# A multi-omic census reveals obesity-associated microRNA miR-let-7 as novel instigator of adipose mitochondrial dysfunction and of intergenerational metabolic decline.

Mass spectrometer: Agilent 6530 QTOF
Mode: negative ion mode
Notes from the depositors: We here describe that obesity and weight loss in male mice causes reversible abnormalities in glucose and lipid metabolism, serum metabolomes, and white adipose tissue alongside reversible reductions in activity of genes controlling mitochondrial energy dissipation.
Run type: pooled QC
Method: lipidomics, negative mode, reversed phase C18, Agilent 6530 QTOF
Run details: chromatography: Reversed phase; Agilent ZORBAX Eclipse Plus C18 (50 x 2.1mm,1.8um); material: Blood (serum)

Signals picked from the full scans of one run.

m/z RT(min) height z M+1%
764.527 4.12 3.5e3 1 62
857.518 4.14 2.1e5 1 49
881.517 4.14 1.9e4 1 52
1021.525 4.14 3.7e3 1 65
939.521 4.15 1.3e4 1 54
602.481 4.17 7.5e4 1 38
841.568 4.20 4.7e3 1 48
759.564 4.21 3.5e4 1 46
923.583 4.21 3.7e3 1 61
859.530 4.22 3.9e4 1 46
887.618 4.22 9.8e3 1 61
883.533 4.28 1.1e5 1 51
745.501 4.28 9.9e3 1 43
965.537 4.28 7.3e3 1 52
143.991 4.29 5.3e3 - -
747.563 4.30 1.3e4 1 50
465.307 4.31 6.9e3 1 39
1063.689 4.32 4.9e3 1 60
59.076 4.32 3.8e3 - -
616.496 4.39 5.7e3 - -
835.533 4.40 1.7e4 1 49
871.533 4.41 1.3e4 1 54
700.535 4.41 5.8e3 1 40
159.976 4.44 3.7e3 - -
469.028 4.46 4.9e3 - -
311.294 4.46 1.3e4 1 22
768.538 4.46 9.8e3 1 45
795.555 4.46 3.4e3 - -
822.594 4.46 3.4e3 1 49
732.562 4.47 6.4e4 1 43
814.563 4.47 6.7e3 1 65
846.555 4.47 6.1e3 1 55
313.078 4.52 6.6e3 1 27
463.011 4.52 5.4e3 - -
788.543 4.53 1.2e4 1 41
239.065 4.53 9.0e3 - -
1426.841 4.53 4.7e3 1 87
446.374 4.54 1.5e4 1 32
305.022 4.55 2.0e4 - -
445.366 4.55 8.4e3 - -
337.309 4.56 1.2e4 1 25
387.025 4.56 9.8e3 - -
519.368 4.57 7.3e3 1 35
812.543 4.58 4.0e3 1 58
761.580 4.59 1.3e5 1 46
843.583 4.59 1.5e4 1 52
747.519 4.59 1.1e4 1 50
687.542 4.59 4.2e3 1 45
764.579 4.59 3.8e3 - -
171.027 4.60 1.5e4 1 8
925.585 4.60 5.6e3 1 57
1452.857 4.60 5.0e3 1 79
791.514 4.61 3.7e3 1 54
461.362 4.61 4.5e3 1 34
861.549 4.62 1.7e5 1 49
537.378 4.62 1.6e4 1 34
709.501 4.62 8.6e3 1 47
943.552 4.62 6.0e3 1 62
627.498 4.63 1.2e5 1 45
717.568 4.65 4.3e3 1 30
909.549 4.66 4.3e4 1 52
830.559 4.66 4.9e3 1 51
885.551 4.67 2.0e6 1 53
967.552 4.67 3.4e4 1 56
1049.555 4.67 6.9e3 1 71
885.782 4.68 1.7e5 1 49
887.903 4.68 9.7e3 - -
629.512 4.70 3.6e4 1 44
1065.522 4.70 3.6e3 1 61
752.537 4.70 3.8e3 1 55
1131.559 4.70 3.6e3 - -
828.545 4.71 8.2e3 1 51
716.564 4.72 1.2e4 - -
750.528 4.72 5.6e3 1 52
804.582 4.72 5.0e3 1 48
653.514 4.72 4.4e3 1 48
711.516 4.72 3.7e3 - -
814.559 4.73 3.3e4 1 51
915.599 4.75 6.7e3 1 65
714.551 4.75 5.3e4 1 47
896.563 4.75 5.2e3 1 59
796.555 4.77 3.5e3 - -
479.373 4.78 4.5e4 1 34
465.307 4.78 4.8e3 - -
421.156 4.78 3.4e3 - -
899.565 4.79 9.7e3 1 56
561.376 4.79 8.6e3 1 39
159.976 4.79 4.5e3 - -
181.070 4.79 4.5e3 - -
911.564 4.80 2.1e4 1 57
838.559 4.80 2.0e4 1 54
353.201 4.80 5.7e3 - -
488.377 4.80 5.5e3 - -
319.229 4.80 4.8e3 - -
223.019 4.81 3.7e4 - -
305.022 4.81 3.3e4 1 11
291.199 4.81 9.9e3 1 21
89.024 4.81 8.6e3 - -
68.996 4.81 7.9e3 - -
116.971 4.81 6.1e3 - -
469.028 4.81 5.8e3 1 17
401.135 4.81 5.5e3 1 19
340.124 4.81 5.4e3 - -
376.101 4.81 5.1e3 - -
101.000 4.81 3.9e3 - -
174.002 4.81 3.8e3 - -
397.225 4.81 3.6e3 - -
171.026 4.82 4.5e4 1 7
194.988 4.82 2.6e4 - -
299.006 4.82 2.5e4 1 10
445.199 4.82 2.5e4 1 26
158.974 4.82 2.4e4 - -
489.374 4.82 2.3e4 1 30
143.991 4.82 1.6e4 - -
127.000 4.82 1.6e4 - -
387.025 4.82 1.6e4 1 14
293.176 4.82 1.6e4 - -
381.008 4.82 1.3e4 1 12
265.147 4.82 1.2e4 1 15
463.011 4.82 9.9e3 1 17
400.145 4.82 9.9e3 - -
341.110 4.82 9.8e3 1 17
309.174 4.82 7.4e3 1 20
156.999 4.82 6.8e3 - -
422.131 4.82 6.4e3 1 46
61.988 4.82 6.2e3 - -
179.055 4.82 6.2e3 - -
787.595 4.82 4.5e3 - -
337.228 4.82 4.1e3 - -
283.031 4.82 4.1e3 - -
545.014 4.82 4.0e3 - -
773.532 4.83 2.5e4 1 46
100.933 4.83 1.3e4 - -
277.183 4.83 9.6e3 1 15
305.214 4.83 9.5e3 1 22
375.178 4.83 5.0e3 - -
802.559 4.84 6.3e3 1 46
291.007 4.84 4.7e3 - -
888.568 4.85 9.3e4 1 31
449.149 4.85 3.4e3 - -
969.562 4.85 6.6e3 1 62
507.366 4.87 4.2e3 1 44
920.563 4.87 3.8e3 - -
425.362 4.90 3.8e3 - -
239.088 4.90 3.7e3 - -
760.492 4.91 3.9e3 - -
872.563 4.92 6.4e3 - -
736.502 4.92 5.8e3 1 48
790.559 4.93 3.4e4 1 51
922.578 4.94 8.7e3 1 55
788.587 4.94 7.7e3 1 45
840.576 4.95 6.9e4 1 48
758.577 4.95 5.2e4 1 47
698.557 4.95 5.1e4 1 45
812.550 4.95 8.1e3 1 50
863.565 4.96 1.4e4 - -
734.533 4.96 4.3e3 1 49
912.573 4.98 1.4e4 - -
911.566 4.98 6.5e3 - -
239.091 4.98 3.8e3 - -
864.575 4.99 6.5e4 1 53
946.578 4.99 8.3e3 1 61
828.574 5.00 4.1e3 1 54
313.078 5.05 1.2e4 1 27
239.091 5.05 4.9e3 - -
239.058 5.06 7.9e3 - -
409.310 5.06 3.7e3 1 35
980.582 5.08 6.7e3 1 55
1454.873 5.08 6.5e3 1 94
156.999 5.08 5.4e3 - -
974.564 5.09 3.9e3 - -
913.581 5.11 1.3e4 1 61
898.579 5.12 3.5e4 1 53
738.507 5.12 7.3e3 1 43
792.541 5.13 5.0e3 1 55
1574.137 5.14 1.4e4 1 100
743.540 5.14 6.8e3 1 30
802.559 5.14 6.7e3 1 63
816.577 5.14 9.5e5 1 51
816.798 5.14 7.1e4 - -
742.538 5.14 1.4e4 1 47
870.552 5.14 1.1e4 1 50
846.585 5.14 1.1e4 1 53
786.507 5.15 7.3e3 1 49
876.596 5.15 4.6e3 1 59
775.549 5.16 4.6e3 1 61
1622.136 5.18 7.4e3 1 107
1598.136 5.18 7.3e3 1 99
790.544 5.18 6.9e3 - -
864.576 5.19 3.7e5 1 52
918.549 5.19 3.6e3 1 59
946.578 5.20 1.1e4 1 57
894.564 5.20 7.6e3 - -
234.975 5.20 5.0e3 - -
840.576 5.21 5.6e5 1 54
766.538 5.21 9.9e3 1 52
804.572 5.21 4.7e3 1 43
1646.137 5.21 4.5e3 1 113
826.560 5.21 3.9e3 1 56
922.578 5.24 2.0e4 1 54
789.611 5.25 5.1e3 - -
339.325 5.25 5.0e3 1 24
156.998 5.28 4.6e3 - -
842.589 5.32 1.5e5 - -
365.341 5.32 7.3e3 1 28
714.507 5.33 3.3e4 1 45
796.511 5.33 5.2e3 1 47
792.573 5.34 3.4e4 1 45
874.574 5.34 4.3e3 1 46
890.590 5.35 3.5e4 1 54
972.595 5.37 3.8e3 1 59
762.507 5.38 1.9e5 1 46
866.591 5.38 1.1e5 1 52
948.594 5.38 1.0e4 1 61
552.499 5.38 4.2e3 1 43
846.533 5.38 4.1e3 1 22
844.509 5.38 2.6e4 1 49
614.535 5.38 9.4e3 1 39
554.513 5.38 5.1e3 1 39
738.507 5.39 7.9e4 1 45
820.514 5.39 1.2e4 1 55
843.594 5.42 7.5e4 1 35
924.593 5.43 1.5e4 1 58
582.508 5.43 4.6e3 1 48
655.420 5.43 4.4e3 1 43
565.445 5.43 3.9e3 1 37
1006.596 5.44 3.9e3 1 59
463.011 5.44 3.5e3 - -
387.026 5.45 5.8e3 1 16
156.997 5.45 5.4e3 - -
830.590 5.47 1.4e4 1 51
637.467 5.48 5.8e3 1 46
822.536 5.50 6.6e3 1 43
740.522 5.51 3.6e4 1 46
744.553 5.53 7.7e3 1 56
854.590 5.53 7.1e3 1 59
848.591 5.53 6.5e3 1 49
872.564 5.53 5.7e3 1 49
878.599 5.53 4.9e3 1 58
804.577 5.53 4.0e3 1 57
818.591 5.54 4.7e5 1 49
788.523 5.54 5.3e4 1 49
824.578 5.54 4.9e3 1 51
764.522 5.55 1.1e5 1 48
900.594 5.55 3.1e4 1 51
846.527 5.55 1.3e4 1 51
1578.168 5.55 6.5e3 1 99
976.581 5.55 3.6e3 - -
870.526 5.56 5.3e3 1 56
794.552 5.56 3.4e3 1 52
902.600 5.57 5.4e3 - -
313.078 5.60 5.7e3 - -
239.058 5.61 5.8e3 - -
982.595 5.62 6.8e3 1 53
826.596 5.62 9.2e3 1 56
786.608 5.62 4.6e3 1 56
850.596 5.62 4.0e3 - -
353.341 5.62 3.7e3 1 31
156.995 5.63 5.8e3 - -
726.587 5.63 4.8e3 1 57
223.019 5.65 3.5e4 - -
463.011 5.66 5.4e3 - -
305.022 5.67 2.3e4 1 10
387.025 5.67 9.4e3 1 13
698.512 5.71 8.9e3 1 50
381.008 5.71 6.2e3 1 17
746.512 5.72 1.1e5 1 46
828.517 5.72 1.8e4 1 51
716.523 5.72 7.5e3 1 53
804.516 5.75 9.8e3 1 48
852.610 5.75 7.8e3 1 58
722.512 5.76 5.9e4 1 45
1008.613 5.76 6.8e3 1 65
596.524 5.78 6.1e4 1 38
626.535 5.78 3.8e3 - -
700.525 5.78 3.6e3 1 44
1002.596 5.78 3.5e3 1 67
926.609 5.79 3.4e4 1 52
536.504 5.79 6.1e3 - -
848.609 5.79 3.5e3 - -
748.527 5.80 6.2e4 1 47
1630.199 5.80 7.2e3 1 105
831.562 5.80 4.0e3 - -
844.608 5.81 5.8e5 1 53
770.569 5.81 9.2e3 1 55
874.615 5.81 4.9e3 1 68
724.525 5.82 1.6e4 1 40
898.584 5.83 6.7e3 1 55
644.528 5.84 3.4e3 1 38
1654.198 5.85 4.9e3 1 96
892.607 5.86 8.5e4 1 56
234.975 5.86 3.8e3 - -
772.529 5.87 2.9e4 1 49
868.608 5.88 4.0e5 1 53
794.569 5.88 6.8e3 1 55
974.610 5.88 4.8e3 1 59
832.600 5.88 4.0e3 1 51
854.578 5.88 3.9e3 - -
1678.199 5.88 3.7e3 1 110
922.584 5.89 4.8e3 1 57
872.619 5.91 4.4e3 - -
950.609 5.91 2.5e4 1 60
750.537 5.91 8.0e3 - -
774.540 5.91 5.3e3 1 36
591.425 5.92 8.3e3 1 37
817.640 5.94 3.9e3 - -
804.611 5.95 4.8e3 1 46
751.545 5.95 3.8e3 - -
1032.613 5.96 5.2e3 1 59
742.538 5.99 5.8e4 1 44
824.542 6.00 1.2e4 1 45
895.626 6.00 7.3e3 1 41
367.357 6.02 2.0e4 1 30
820.604 6.02 1.4e4 1 48
598.540 6.03 1.1e4 1 40
449.360 6.03 3.6e3 - -
790.538 6.04 3.2e4 1 49
563.434 6.05 3.7e3 1 45
766.539 6.06 1.2e5 1 46
848.543 6.06 2.1e4 1 50
930.552 6.06 4.3e3 1 50
952.624 6.09 1.4e4 1 56
642.566 6.09 3.7e3 1 42
870.622 6.10 8.6e4 1 51
1034.626 6.10 4.7e3 1 63
700.527 6.10 4.7e3 1 48
473.399 6.12 4.1e4 1 35
561.451 6.13 4.2e3 1 40
313.079 6.14 3.7e3 1 30
858.623 6.15 8.4e3 1 56
239.058 6.15 6.1e3 - -
239.092 6.15 5.5e3 - -
843.659 6.18 1.1e4 - -
1011.632 6.20 4.0e3 - -
928.625 6.21 2.0e4 1 51
224.024 6.21 3.4e3 - -
846.623 6.22 1.2e5 1 51
1010.628 6.23 6.7e3 - -
882.622 6.24 4.3e3 - -
915.600 6.25 7.3e3 1 63
969.608 6.25 3.6e3 1 64
869.668 6.26 1.7e4 - -
831.655 6.29 4.6e3 1 56
754.619 6.31 2.7e4 1 52
814.640 6.31 2.4e4 1 49
854.626 6.32 4.6e3 1 57
381.373 6.33 7.5e3 - -
487.377 6.33 5.9e3 1 35
790.594 6.33 3.6e3 1 60
561.451 6.34 5.0e3 1 38
857.670 6.36 6.4e3 1 66
744.553 6.38 5.7e3 - -
856.549 6.39 1.0e4 1 56
726.543 6.39 1.0e4 1 50
774.543 6.39 6.2e4 1 48
840.655 6.41 2.5e4 1 55
922.657 6.41 7.0e3 - -
780.634 6.42 3.0e4 1 56
818.610 6.42 4.3e3 - -
750.543 6.43 4.7e4 1 52
832.548 6.43 9.7e3 1 46
923.660 6.44 3.8e3 - -
816.642 6.45 1.4e4 1 50
728.558 6.45 1.2e4 1 47
858.565 6.47 9.3e3 1 50
776.558 6.48 5.1e4 1 51
624.556 6.49 8.3e3 1 53
834.561 6.49 6.4e3 1 52
954.642 6.49 3.9e3 - -
752.558 6.50 3.4e4 1 45
872.639 6.52 2.0e4 1 53
621.473 6.52 5.9e3 1 47
844.652 6.55 5.5e3 - -
842.670 6.56 2.4e4 1 55
896.641 6.57 1.2e4 1 61
605.477 6.61 2.5e4 1 40
845.674 6.62 5.7e4 1 54
778.574 6.62 9.9e3 1 51
920.641 6.62 6.1e3 1 54
927.677 6.63 1.1e4 1 58
1009.680 6.63 4.4e3 1 71
948.674 6.63 3.7e3 1 64
806.650 6.63 1.7e4 1 52
866.671 6.63 1.3e4 1 61
882.640 6.67 4.4e3 1 55
800.661 6.68 2.4e4 1 46
860.672 6.68 3.9e3 1 58
768.634 6.68 1.4e4 1 55
828.659 6.68 1.2e4 1 53
239.092 6.68 4.7e3 - -
871.690 6.69 7.0e4 1 54
953.693 6.69 1.2e4 1 61
1035.695 6.69 6.1e3 1 55
848.644 6.69 5.4e3 1 62
794.649 6.74 8.1e3 1 55
854.671 6.74 6.7e3 1 56
798.647 6.74 6.3e3 1 54
826.676 6.75 1.6e4 1 59
670.597 6.78 4.5e3 1 48
291.007 6.78 4.0e3 - -
